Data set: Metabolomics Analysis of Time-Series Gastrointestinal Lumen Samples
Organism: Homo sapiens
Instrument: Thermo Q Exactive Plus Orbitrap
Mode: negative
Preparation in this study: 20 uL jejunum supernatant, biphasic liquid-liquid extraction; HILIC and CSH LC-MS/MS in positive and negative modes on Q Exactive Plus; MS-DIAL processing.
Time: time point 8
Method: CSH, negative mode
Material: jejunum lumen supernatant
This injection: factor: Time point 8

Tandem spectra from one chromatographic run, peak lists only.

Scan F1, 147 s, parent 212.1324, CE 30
# big peaks, > 33 %
148.112, 146.096, 141.000, 92.049
# mid-size peaks, 8–33 %
156.011, 136.042

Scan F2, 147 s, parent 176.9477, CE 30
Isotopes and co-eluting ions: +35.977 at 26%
# big peaks, > 33 %
156.941
# mid-size peaks, 8–33 %
176.948, 158.937, 94.979

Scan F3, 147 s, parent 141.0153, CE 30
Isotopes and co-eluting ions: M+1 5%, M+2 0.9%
# big peaks, > 33 %
141.019, 125.437, 74.446

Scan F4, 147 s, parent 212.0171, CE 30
# big peaks, > 33 %
148.112, 146.096
# mid-size peaks, 8–33 %
156.011, 141.000, 136.042, 92.049
# small peaks, ≤ 8 %
134.027

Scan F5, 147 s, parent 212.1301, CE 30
# big peaks, > 33 %
148.111, 146.096, 141.000
# mid-size peaks, 8–33 %
156.011, 136.042, 92.049

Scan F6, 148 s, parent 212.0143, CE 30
# big peaks, > 33 %
148.111, 146.096
# mid-size peaks, 8–33 %
156.011, 141.000, 136.042, 92.049
# small peaks, ≤ 8 %
212.018

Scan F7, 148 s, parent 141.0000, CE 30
# big peaks, > 33 %
124.792, 99.695, 92.758

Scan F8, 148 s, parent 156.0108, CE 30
# big peaks, > 33 %
156.011, 92.049
# small peaks, ≤ 8 %
79.979, 78.972

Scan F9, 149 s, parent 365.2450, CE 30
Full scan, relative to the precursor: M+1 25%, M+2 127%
# big peaks, > 33 %
342.406, 305.293, 292.891, 274.880, 249.311, 93.870

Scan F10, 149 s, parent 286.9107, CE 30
# big peaks, > 33 %
232.923
# mid-size peaks, 8–33 %
198.119
# small peaks, ≤ 8 %
214.912, 204.969

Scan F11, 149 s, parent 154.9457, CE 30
# big peaks, > 33 %
154.946
# small peaks, ≤ 8 %
111.087, 94.078, 72.991

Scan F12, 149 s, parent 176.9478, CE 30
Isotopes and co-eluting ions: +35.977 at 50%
# big peaks, > 33 %
156.941
# mid-size peaks, 8–33 %
176.947, 94.979
# small peaks, ≤ 8 %
158.937

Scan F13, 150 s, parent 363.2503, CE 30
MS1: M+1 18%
# big peaks, > 33 %
281.247
# mid-size peaks, 8–33 %
363.250

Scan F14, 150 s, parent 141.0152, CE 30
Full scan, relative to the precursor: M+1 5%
# big peaks, > 33 %
107.736, 104.836, 101.994

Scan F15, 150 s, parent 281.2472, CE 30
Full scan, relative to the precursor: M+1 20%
# big peaks, > 33 %
281.247
# small peaks, ≤ 8 %
281.320, 281.304, 281.171, 281.155

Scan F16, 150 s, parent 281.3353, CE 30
# big peaks, > 33 %
70.310

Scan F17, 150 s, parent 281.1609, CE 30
# big peaks, > 33 %
281.247
# small peaks, ≤ 8 %
281.339, 281.323, 281.190, 281.174

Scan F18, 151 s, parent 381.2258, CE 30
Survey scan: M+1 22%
# big peaks, > 33 %
281.247, 98.970
# mid-size peaks, 8–33 %
283.254
# small peaks, ≤ 8 %
282.250, 78.964

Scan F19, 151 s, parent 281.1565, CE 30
# big peaks, > 33 %
70.310

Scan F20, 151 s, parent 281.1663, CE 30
# big peaks, > 33 %
70.310

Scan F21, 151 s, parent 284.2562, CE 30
# big peaks, > 33 %
284.257
# small peaks, ≤ 8 %
71.067, 71.062

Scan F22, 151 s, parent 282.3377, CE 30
# big peaks, > 33 %
282.251
# small peaks, ≤ 8 %
282.325, 282.309, 282.154

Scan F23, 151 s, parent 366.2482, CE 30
# big peaks, > 33 %
284.258, 282.251, 198.893, 198.873
# mid-size peaks, 8–33 %
202.913

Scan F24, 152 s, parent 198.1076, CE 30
# big peaks, > 33 %
134.097, 132.080

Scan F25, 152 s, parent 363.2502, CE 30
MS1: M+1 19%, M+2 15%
# big peaks, > 33 %
281.247
# mid-size peaks, 8–33 %
363.250

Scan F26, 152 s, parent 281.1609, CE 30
# big peaks, > 33 %
70.310

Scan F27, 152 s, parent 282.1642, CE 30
# big peaks, > 33 %
70.561

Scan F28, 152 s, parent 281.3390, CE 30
# big peaks, > 33 %
281.247
# small peaks, ≤ 8 %
281.319, 281.304, 281.171

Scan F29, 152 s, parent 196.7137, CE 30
# big peaks, > 33 %
84.770

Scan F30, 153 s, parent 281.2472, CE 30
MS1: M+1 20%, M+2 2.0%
# big peaks, > 33 %
281.247
# small peaks, ≤ 8 %
281.321, 281.304, 281.153

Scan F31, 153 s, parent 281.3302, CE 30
# big peaks, > 33 %
281.247
# small peaks, ≤ 8 %
281.322, 281.304, 281.152

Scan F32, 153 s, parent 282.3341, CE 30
# big peaks, > 33 %
70.561

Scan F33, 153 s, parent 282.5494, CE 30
# big peaks, > 33 %
70.561

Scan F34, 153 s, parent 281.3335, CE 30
# big peaks, > 33 %
281.247
# small peaks, ≤ 8 %
281.344, 281.189, 281.172

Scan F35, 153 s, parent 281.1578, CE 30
# big peaks, > 33 %
70.310

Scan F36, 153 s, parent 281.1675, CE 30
# big peaks, > 33 %
281.247
# small peaks, ≤ 8 %
281.342, 281.173

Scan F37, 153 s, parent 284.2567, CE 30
# big peaks, > 33 %
284.257
# small peaks, ≤ 8 %
71.067, 71.062

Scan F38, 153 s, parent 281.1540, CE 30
# big peaks, > 33 %
281.247
# small peaks, ≤ 8 %
281.319, 281.305, 281.171, 281.158

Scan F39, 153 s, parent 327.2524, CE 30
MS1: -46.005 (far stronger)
# big peaks, > 33 %
281.247

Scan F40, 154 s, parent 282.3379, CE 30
# big peaks, > 33 %
70.561

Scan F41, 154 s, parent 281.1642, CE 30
# big peaks, > 33 %
281.247
# small peaks, ≤ 8 %
281.322, 281.304, 281.152

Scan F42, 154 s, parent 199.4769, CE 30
# big peaks, > 33 %
181.942, 180.942

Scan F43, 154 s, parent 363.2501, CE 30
# big peaks, > 33 %
281.247
# mid-size peaks, 8–33 %
363.250

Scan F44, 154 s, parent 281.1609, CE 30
# big peaks, > 33 %
70.310

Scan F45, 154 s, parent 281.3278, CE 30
# big peaks, > 33 %
281.247
# small peaks, ≤ 8 %
281.345, 281.305, 281.189, 281.172

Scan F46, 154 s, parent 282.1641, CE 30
# big peaks, > 33 %
70.561

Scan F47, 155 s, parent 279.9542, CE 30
# big peaks, > 33 %
227.242, 141.937, 106.915, 73.079

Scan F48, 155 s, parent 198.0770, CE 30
# big peaks, > 33 %
116.152, 98.972

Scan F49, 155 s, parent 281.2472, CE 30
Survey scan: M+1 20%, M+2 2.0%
# big peaks, > 33 %
281.247
# small peaks, ≤ 8 %
281.336, 281.323, 281.190, 281.175

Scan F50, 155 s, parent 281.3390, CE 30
# big peaks, > 33 %
281.247
# small peaks, ≤ 8 %
281.320, 281.304, 281.172, 281.154

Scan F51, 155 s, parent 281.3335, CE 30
# big peaks, > 33 %
281.247
# small peaks, ≤ 8 %
281.343, 281.189, 281.173

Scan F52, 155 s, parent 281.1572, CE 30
# big peaks, > 33 %
70.310

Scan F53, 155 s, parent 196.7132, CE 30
# big peaks, > 33 %
182.999, 145.151, 138.711, 93.096, 88.382, 82.796, 72.816

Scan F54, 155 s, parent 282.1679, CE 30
# big peaks, > 33 %
70.561

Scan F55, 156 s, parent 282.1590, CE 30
# big peaks, > 33 %
70.561

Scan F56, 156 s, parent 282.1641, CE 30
# big peaks, > 33 %
282.251
# small peaks, ≤ 8 %
282.326, 282.309, 282.192

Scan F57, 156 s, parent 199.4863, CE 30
# big peaks, > 33 %
181.942

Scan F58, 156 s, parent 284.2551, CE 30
# big peaks, > 33 %
284.256
# small peaks, ≤ 8 %
71.067, 71.062

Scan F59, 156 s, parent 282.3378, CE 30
# big peaks, > 33 %
70.561

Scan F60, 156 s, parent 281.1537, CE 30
# big peaks, > 33 %
70.310
